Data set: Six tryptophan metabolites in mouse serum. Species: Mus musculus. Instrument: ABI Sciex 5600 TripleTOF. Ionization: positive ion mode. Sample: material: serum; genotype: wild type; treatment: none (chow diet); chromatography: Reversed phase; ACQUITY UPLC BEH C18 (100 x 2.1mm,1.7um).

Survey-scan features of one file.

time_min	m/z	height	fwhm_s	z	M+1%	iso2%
4.06	233.9823	7.6e1	21	-	-	-
4.06	156.9654	6.8e1	23	-	-	-
4.10	190.0494	1.5e3	10	-	-	-
4.10	306.1199	7.9e2	8	-	-	-
4.10	309.0576	4.3e2	10	-	-	-
4.10	160.0748	3.5e2	8	-	-	-
4.10	139.0743	2.8e2	10	-	-	-
4.10	132.1014	2.0e2	28	-	-	-
4.10	509.1344	1.7e2	13	-	-	-
4.15	258.0183	1.9e3	10	-	-	-
4.15	141.0905	1.8e3	16	-	-	-
4.15	281.1006	3.9e2	18	-	-	-
4.15	245.0990	3.4e2	8	-	-	-
4.15	613.1575	2.8e2	21	-	-	-
4.19	593.5525	4.3e2	16	-	-	-
4.19	340.1609	3.3e2	21	-	-	-
4.19	338.1344	2.4e2	13	-	-	-
4.19	388.1859	2.4e2	23	-	-	-
4.19	255.0842	1.8e2	26	-	-	-
4.19	413.2667	1.6e2	31	-	-	-
4.19	568.2190	1.4e2	13	-	-	-
4.19	59.0487	9.0e1	80	-	-	-
4.23	81.0693	3.9e2	16	-	-	-
4.23	309.2034	3.1e2	36	-	-	-
4.23	542.2922	2.2e2	18	-	-	-
4.23	164.9201	1.6e2	60	-	-	-
4.23	113.0592	9.2e1	18	-	-	-
4.28	435.1301	1.5e3	8	-	-	-
4.28	423.0704	5.9e2	13	-	-	-
4.28	140.0677	5.7e2	26	-	-	-
4.28	218.1386	2.4e2	16	-	-	-
4.28	371.1039	2.4e2	26	-	-	-
4.28	281.1476	1.9e2	21	-	-	-
4.28	123.0548	1.1e2	28	-	-	-
4.32	182.0789	1.4e3	13	-	-	-
4.32	335.1251	2.3e2	88	-	-	-
4.32	142.9372	2.0e2	21	-	-	-
4.32	257.1483	1.4e2	18	-	-	-
4.32	119.0864	1.3e2	16	-	-	-
4.32	159.9634	1.2e2	57	-	-	-
4.32	143.9584	1.2e2	54	-	-	-
4.36	213.1096	1.5e3	13	-	-	-
4.36	155.1064	4.7e2	13	-	-	-
4.36	181.0836	3.4e2	26	-	-	-
4.36	173.1170	2.5e2	28	-	-	-
4.36	639.3837	2.2e2	21	-	-	-
4.36	71.9289	8.6e1	73	-	-	-
4.40	316.1762	5.0e2	10	-	-	-
4.40	128.9503	1.0e2	67	-	-	-
4.40	285.0971	1.0e2	16	-	-	-
4.40	72.9365	9.0e1	31	-	-	-
4.45	365.0845	2.5e3	10	1	18	-
4.45	211.0942	2.1e3	8	-	-	-
4.45	153.0906	1.1e3	8	-	-	-
4.45	492.2001	8.0e2	13	-	-	-
4.45	360.1297	4.5e2	10	-	-	-
4.45	750.4496	3.5e2	23	-	-	-
4.45	171.1018	2.9e2	13	-	-	-
4.45	384.3108	1.7e2	8	-	-	-
4.45	121.0646	1.6e2	16	-	-	-
4.45	395.1445	1.6e2	10	-	-	-
4.45	218.9704	1.6e2	23	-	-	-
4.45	351.1025	1.4e2	23	-	-	-
4.45	193.9214	1.3e2	18	-	-	-
4.45	120.0803	1.2e2	10	-	-	-
4.45	114.9706	1.0e2	28	-	-	-
4.45	165.0916	7.9e1	10	-	-	-
4.49	173.0813	2.4e3	10	-	-	-
4.49	281.0995	4.3e2	8	-	-	-
4.49	55.0071	1.5e2	21	-	-	-
4.49	223.0974	1.5e2	21	-	-	-
4.49	55.9339	9.1e1	28	-	-	-
4.53	225.0735	2.9e2	8	-	-	-
4.53	139.0761	1.2e2	10	-	-	-
4.53	195.9129	8.2e1	10	-	-	-
4.58	385.6108	7.1e2	18	2	41	-
4.58	325.0928	3.3e2	10	-	-	-
4.58	751.4515	2.1e2	18	-	-	-
4.58	341.0980	1.7e2	16	-	-	-
4.62	321.1654	2.9e3	13	-	-	-
4.62	254.1039	7.1e2	10	-	-	-
4.62	155.1065	3.6e2	21	-	-	-
4.62	318.9864	2.2e2	10	-	-	-
4.62	372.1013	1.5e2	23	-	-	-
4.62	149.0231	1.5e2	67	-	-	-
4.62	210.9243	1.3e2	16	-	-	-
4.62	301.1388	1.1e2	16	-	-	-
4.62	245.0790	8.5e1	28	-	-	-
4.66	182.0788	1.5e3	10	-	-	-
4.66	317.1210	3.7e2	16	-	-	-
4.66	501.2672	3.0e2	10	-	-	-
4.66	161.0967	1.0e2	34	-	-	-
4.66	225.1105	1.0e2	31	-	-	-
4.66	393.2953	7.1e1	23	-	-	-
4.71	125.0591	2.2e3	13	-	-	-
4.75	318.1916	1.2e3	10	-	-	-
4.75	137.0956	3.2e2	23	-	-	-
4.75	277.0121	1.6e2	16	-	-	-
4.75	392.2885	1.3e2	28	-	-	-
4.79	276.1809	1.9e3	13	-	-	-
4.79	213.1103	1.7e3	18	-	-	-
4.79	195.1006	9.6e2	10	-	-	-
4.79	177.0907	7.5e2	13	-	-	-
4.79	289.1255	7.0e2	13	-	-	-
4.79	492.9722	7.0e2	21	-	-	-
4.79	271.1150	3.5e2	16	-	-	-
4.79	727.9643	3.0e2	16	-	-	-
4.79	396.0940	3.0e2	8	-	-	-
4.79	133.0511	2.9e2	26	-	-	-
4.79	287.0818	2.4e2	16	-	-	-
4.79	284.9385	2.1e2	18	-	-	-
4.79	545.2928	1.8e2	21	-	-	-
4.79	205.0928	1.8e2	28	-	-	-
4.79	177.0542	1.8e2	18	-	-	-
4.79	263.1385	1.7e2	16	-	-	-
4.79	499.2554	1.6e2	21	-	-	-
4.79	310.1157	9.9e1	26	-	-	-
4.84	153.0905	1.9e3	8	-	-	-
4.84	257.9807	1.9e3	26	1	15	-
4.84	134.0594	1.4e3	18	-	-	-
4.84	308.9623	7.8e2	23	-	-	-
4.84	292.9908	3.9e2	21	-	-	-
4.84	214.0164	3.8e2	23	-	-	-
4.84	399.9796	3.7e2	21	-	-	-
4.84	193.0840	3.6e2	13	-	-	-
4.84	527.2846	2.7e2	28	-	-	-
4.84	508.1186	2.3e2	21	-	-	-
4.84	457.1112	2.2e2	21	-	-	-
4.84	400.9887	2.2e2	10	-	-	-
4.84	447.0877	1.7e2	13	-	-	-
4.88	144.1013	2.7e3	16	-	-	-
4.88	125.1066	2.0e3	8	-	-	-
4.88	232.9772	9.5e2	28	1	22	-
4.88	132.0437	5.9e2	23	-	-	-
4.88	265.0980	3.4e2	26	-	-	-
4.88	480.2020	3.3e2	10	-	-	-
4.88	360.2027	1.8e2	18	-	-	-
4.92	239.0887	2.4e3	10	-	-	-
4.92	199.0959	6.4e2	16	-	-	-
4.92	420.1800	5.4e2	18	-	-	-
4.92	290.9908	5.2e2	16	-	-	-
4.92	221.0779	5.0e2	16	-	-	-
4.92	269.0080	3.8e2	18	-	-	-
4.92	247.0863	2.1e2	18	-	-	-
4.92	341.9711	1.9e2	26	-	-	-
4.92	340.9664	1.7e2	13	-	-	-
4.92	231.0070	1.5e2	21	-	-	-
4.92	281.0553	1.5e2	44	-	-	-
4.97	253.1050	1.9e3	16	-	-	-
4.97	208.9435	1.9e2	39	-	-	-
4.97	311.1121	1.7e2	18	-	-	-
4.97	173.0780	1.5e2	34	-	-	-
4.97	135.0635	1.5e2	23	-	-	-
5.01	654.3487	1.4e3	10	-	-	-
5.01	515.2840	5.5e2	28	-	-	-
5.01	269.1024	5.5e2	13	-	-	-
5.01	358.1999	4.7e2	10	-	-	-
5.01	377.9308	3.8e2	26	-	-	-
5.01	861.5215	2.5e2	16	-	-	-
5.01	124.9649	2.3e2	49	-	-	-
5.01	336.1302	2.0e2	26	-	-	-
5.01	251.9633	1.8e2	16	-	-	-
5.01	56.0114	1.6e2	114	-	-	-
5.01	420.2721	1.4e2	28	-	-	-
5.05	245.1358	2.8e3	10	-	-	-
5.05	207.0627	2.6e3	10	-	-	-
5.05	167.0699	3.6e2	18	-	-	-
5.05	185.0808	2.4e2	16	-	-	-
5.05	149.0600	2.0e2	13	-	-	-
5.05	223.0948	1.4e2	34	-	-	-
5.10	169.0856	2.3e3	10	-	-	-
5.10	151.0750	1.7e3	8	-	-	-
5.10	123.0799	1.7e3	10	-	-	-
5.10	232.1545	1.4e3	13	-	-	-
5.10	183.1015	8.1e2	8	-	-	-
5.10	165.0903	6.8e2	10	-	-	-
5.10	95.0852	3.0e2	8	-	-	-
5.10	141.0899	2.7e2	18	-	-	-
5.14	239.0895	1.1e3	10	-	-	-
5.14	213.1101	5.6e2	10	-	-	-
5.14	554.2960	5.1e2	10	-	-	-
5.14	972.5921	4.3e2	18	-	-	-
5.14	171.0998	3.5e2	16	-	-	-
5.14	475.2904	1.7e2	16	-	-	-
5.14	613.1604	1.3e2	21	-	-	-
5.14	642.3530	1.1e2	18	-	-	-
5.14	143.9577	1.0e2	16	-	-	-
5.14	156.9650	9.3e1	18	-	-	-
5.18	612.3382	3.4e2	23	1	38	-
5.18	148.0387	2.5e2	18	-	-	-
5.18	195.0634	1.2e2	18	-	-	-
5.18	315.1307	1.2e2	18	-	-	-
5.18	60.0441	8.3e1	65	-	-	-
5.22	463.1252	1.1e3	13	-	-	-
5.22	249.0711	7.7e2	10	-	-	-
5.22	111.0442	5.1e2	16	-	-	-
5.22	129.0548	4.0e2	16	-	-	-
5.22	258.1704	3.6e2	16	-	-	-
5.22	139.0751	3.3e2	13	-	-	-
5.22	441.2468	2.3e2	10	-	-	-
5.22	115.9628	9.1e1	16	-	-	-
5.27	638.3520	5.1e2	13	-	-	-
5.27	302.0525	4.4e2	10	-	-	-
5.27	203.0524	4.2e2	23	-	-	-
5.27	413.2673	4.2e2	10	-	-	-
5.27	302.1495	2.5e2	16	-	-	-
5.27	392.2910	2.2e2	10	-	-	-
5.27	190.9330	2.2e2	60	-	-	-
5.27	128.9504	2.2e2	13	-	-	-
5.27	89.9392	1.9e2	75	-	-	-
5.27	181.0844	1.5e2	18	-	-	-
5.27	182.9615	1.1e2	16	-	-	-
5.31	183.1015	2.7e3	10	-	-	-
5.31	137.0954	9.9e2	13	-	-	-
5.31	119.0852	6.4e2	10	-	-	-
5.31	201.1122	6.2e2	10	-	-	-
5.31	272.0344	5.3e2	13	-	-	-
5.31	656.3597	2.7e2	16	-	-	-
5.31	68.9931	1.4e2	34	-	-	-
5.31	236.9390	1.2e2	13	-	-	-
5.31	245.0776	1.1e2	18	-	-	-
5.31	476.3044	9.7e1	13	-	-	-
5.31	116.0703	9.4e1	16	-	-	-
5.31	79.0209	6.2e1	13	-	-	-
5.35	507.1172	7.9e2	23	1	36	-
5.35	333.1520	5.7e2	16	-	-	-
5.35	446.1953	5.0e2	13	-	-	-
5.35	492.2012	4.5e2	28	-	-	-
5.35	55.0091	1.6e2	21	-	-	-
5.35	309.2024	1.3e2	18	-	-	-
5.35	161.0960	8.9e1	18	-	-	-
5.40	299.0453	7.9e2	10	-	-	-
5.40	91.0538	4.4e2	16	-	-	-
5.40	265.1052	4.2e2	21	-	-	-
5.40	215.1249	2.9e2	16	-	-	-
5.44	360.0683	8.8e2	8	-	-	-
5.44	541.2984	2.9e2	21	-	-	-
5.44	531.3423	2.4e2	13	-	-	-
5.44	471.2591	2.2e2	16	-	-	-
5.44	172.0972	1.9e2	21	-	-	-
5.44	724.4079	1.9e2	23	-	-	-
5.44	207.0995	1.8e2	16	-	-	-
5.44	149.0235	1.7e2	26	-	-	-
5.44	542.3310	1.5e2	16	-	-	-
5.44	83.9966	1.3e2	31	-	-	-
5.44	131.9288	1.1e2	34	-	-	-
5.48	95.0849	2.8e3	16	-	-	-
5.48	258.0182	2.5e3	10	-	-	-
5.48	232.1543	1.7e3	10	-	-	-
5.48	283.1153	1.5e3	18	1	15	-
5.48	243.1229	1.4e3	10	1	14	-
5.48	630.1695	8.3e2	13	-	-	-
5.53	574.2273	6.7e2	10	-	-	-
5.53	371.1031	5.0e2	16	-	-	-
5.53	163.0747	2.5e2	36	-	-	-
5.53	392.2851	2.2e2	13	-	-	-
5.53	122.0959	2.1e2	26	-	-	-
5.53	309.1331	1.9e2	21	-	-	-
5.53	444.1856	1.6e2	16	-	-	-
5.53	109.1007	1.2e2	31	-	-	-
5.53	72.9366	1.1e2	36	-	-	-
5.57	626.3507	8.2e2	18	-	-	-
5.57	723.4017	6.5e2	10	-	-	-
5.57	598.3568	2.7e2	18	-	-	-
5.57	335.1247	2.5e2	34	-	-	-
5.57	96.9603	2.3e2	124	-	-	-
5.61	312.2375	8.7e2	10	-	-	-
5.61	267.1796	5.6e2	13	-	-	-
5.61	665.3653	4.6e2	18	-	-	-
5.66	308.2070	2.6e3	10	-	-	-
5.66	263.1490	1.4e3	10	-	-	-
5.66	749.4194	5.7e2	28	-	-	-
5.66	213.1100	5.1e2	23	-	-	-
5.70	363.2001	2.6e3	10	-	-	-
5.70	596.3419	2.0e3	23	-	-	-
5.70	834.4749	5.5e2	26	-	-	-
5.79	227.0884	1.8e3	16	-	-	-
5.79	876.4848	8.9e2	16	-	-	-
5.79	737.4197	6.9e2	36	-	-	-
5.79	477.3079	5.2e2	21	-	-	-
5.79	522.3660	4.5e2	16	-	-	-
5.79	652.3681	3.1e2	21	-	-	-
5.83	499.2889	2.3e3	23	-	-	-
5.83	117.9341	1.8e2	176	-	-	-
5.83	89.9393	1.5e2	44	-	-	-
5.87	253.1047	2.3e3	8	-	-	-
5.87	620.7475	7.1e2	18	-	-	-
5.87	878.4942	3.5e2	28	-	-	-
5.92	271.1150	2.1e3	18	-	-	-
5.92	195.0991	1.1e3	8	-	-	-
5.96	660.3206	1.4e3	8	-	-	-
5.96	664.3889	2.9e2	10	-	-	-
5.96	290.1967	1.2e2	18	-	-	-
6.00	707.4102	2.5e3	13	1	50	13
6.00	151.0749	1.0e3	10	-	-	-
6.00	239.0894	9.4e2	18	-	-	-
6.00	183.1011	8.8e2	16	-	-	-
6.00	181.0838	8.4e2	13	-	-	-
6.00	267.1203	7.6e2	10	-	-	-
6.00	140.0683	6.4e2	13	-	-	-
6.00	343.2179	4.2e2	21	-	-	-
6.00	199.0953	3.9e2	18	-	-	-
6.00	513.2690	1.5e2	13	-	-	-
6.04	283.1151	1.9e3	10	-	-	-
6.04	259.1514	5.8e2	26	-	-	-
6.04	837.7296	3.3e2	28	2	102	-
6.04	989.5644	3.2e2	21	-	-	-
6.04	719.9267	2.6e2	21	-	-	-
6.04	988.5557	2.3e2	18	-	-	-
6.04	839.2335	2.2e2	23	-	-	-
6.04	328.2330	2.1e2	13	-	-	-
6.04	513.3038	2.0e2	13	-	-	-
6.04	494.2790	1.7e2	13	-	-	-
6.04	687.6776	1.6e2	23	-	-	-
6.04	582.3285	1.5e2	18	-	-	-
6.09	407.2257	2.5e3	16	-	-	-
6.09	253.1047	2.4e3	10	-	-	-
6.09	771.2912	1.6e3	23	2	68	-
6.09	311.2061	6.9e2	13	-	-	-
6.09	782.2836	5.6e2	26	2	92	-
6.09	945.5442	5.2e2	16	1	31	-
6.09	356.2651	4.5e2	13	-	-	-
6.09	594.3253	3.4e2	10	-	-	-
6.09	161.0963	3.2e2	16	-	-	-
6.09	404.0773	3.2e2	13	-	-	-
6.09	505.2703	2.5e2	18	-	-	-
6.09	313.1387	2.5e2	21	-	-	-
6.09	763.4361	1.8e2	13	-	-	-
6.13	412.2093	9.2e2	10	-	-	-
6.13	822.2613	6.4e2	34	2	86	-
6.13	811.7735	5.7e2	28	2	49	-
6.13	775.4591	4.8e2	16	2	97	-
6.13	483.2876	4.6e2	21	2	78	-
6.13	833.2526	4.5e2	28	2	85	-
6.13	434.1909	3.9e2	10	-	-	-
6.13	475.2901	3.8e2	13	-	-	-
6.13	358.2031	2.8e2	26	-	-	-
6.13	122.0958	2.5e2	78	-	-	-
6.13	502.9882	1.7e2	10	-	-	-
6.13	235.0955	1.6e2	39	-	-	-
6.13	209.1159	1.3e2	23	-	-	-
6.17	531.2767	1.4e3	10	-	-	-
6.17	971.5594	4.9e2	21	1	65	-
6.17	185.1156	4.6e2	10	-	-	-
6.17	830.9955	3.9e2	18	-	-	-
6.17	539.8016	2.0e2	16	-	-	-
6.17	516.2614	1.9e2	13	2	91	-
6.22	848.4880	7.7e2	26	1	59	-
6.22	588.3745	5.5e2	16	-	-	-
6.22	333.1537	4.5e2	16	-	-	-
6.22	589.3770	4.5e2	13	-	-	-
6.22	294.6912	3.7e2	16	-	-	-
6.22	633.4355	3.5e2	28	-	-	-
6.22	783.2882	2.1e2	18	-	-	-
6.26	219.1225	2.0e3	10	-	-	-
6.26	818.4785	1.9e3	21	1	52	19
6.26	272.0342	1.7e3	10	-	-	-
6.26	125.0589	1.5e3	10	-	-	-
6.26	273.0407	9.1e2	10	-	-	-
6.26	264.1804	7.9e2	10	-	-	-
6.26	143.0703	6.3e2	21	-	-	-
6.26	398.7525	4.4e2	21	-	-	-
6.26	566.3291	4.3e2	28	-	-	-
6.26	533.2503	3.8e2	21	-	-	-
6.26	279.1224	3.3e2	34	-	-	-
6.26	361.0538	3.2e2	10	-	-	-
6.26	887.5247	2.4e2	26	-	-	-
6.26	838.7318	2.3e2	21	-	-	-
6.26	245.0803	2.0e2	36	-	-	-
6.26	171.1007	1.5e2	36	-	-	-
6.26	308.0886	1.2e2	28	-	-	-
6.30	208.0956	2.5e3	13	-	-	-
6.30	188.0703	1.7e3	13	1	12	-
6.30	225.1107	8.4e2	18	-	-	-
6.30	538.8250	5.6e2	21	2	63	-
6.30	371.1006	5.1e2	23	-	-	-
6.30	705.3934	4.6e2	16	-	-	-
6.30	549.8169	3.6e2	18	-	-	-
6.30	831.4958	3.5e2	23	-	-	-
6.30	571.7954	1.8e2	18	-	-	-
6.35	158.9610	1.2e3	78	-	-	-
6.35	130.0643	7.3e2	13	-	-	-
6.35	886.5288	4.3e2	18	2	78	-
6.35	530.8267	3.3e2	21	-	-	-
6.35	774.4534	3.0e2	16	-	-	-
6.35	602.3418	2.3e2	23	-	-	-
6.35	831.9934	1.7e2	21	-	-	-
6.35	68.9934	1.4e2	41	-	-	-
6.35	392.2874	1.3e2	41	-	-	-
6.39	942.0617	4.1e2	13	2	121	-
6.39	723.4314	2.5e2	16	-	-	-
6.39	564.3457	2.3e2	23	2	77	-
6.39	595.3346	2.3e2	23	-	-	-
6.39	560.8055	2.3e2	26	-	-	-
6.39	404.7534	2.1e2	21	-	-	-
6.39	350.7270	1.9e2	21	-	-	-
6.39	117.9340	1.3e2	13	-	-	-
6.43	355.2311	6.5e2	13	-	-	-
6.43	372.2594	5.8e2	10	-	-	-
6.43	281.1345	3.0e2	23	-	-	-
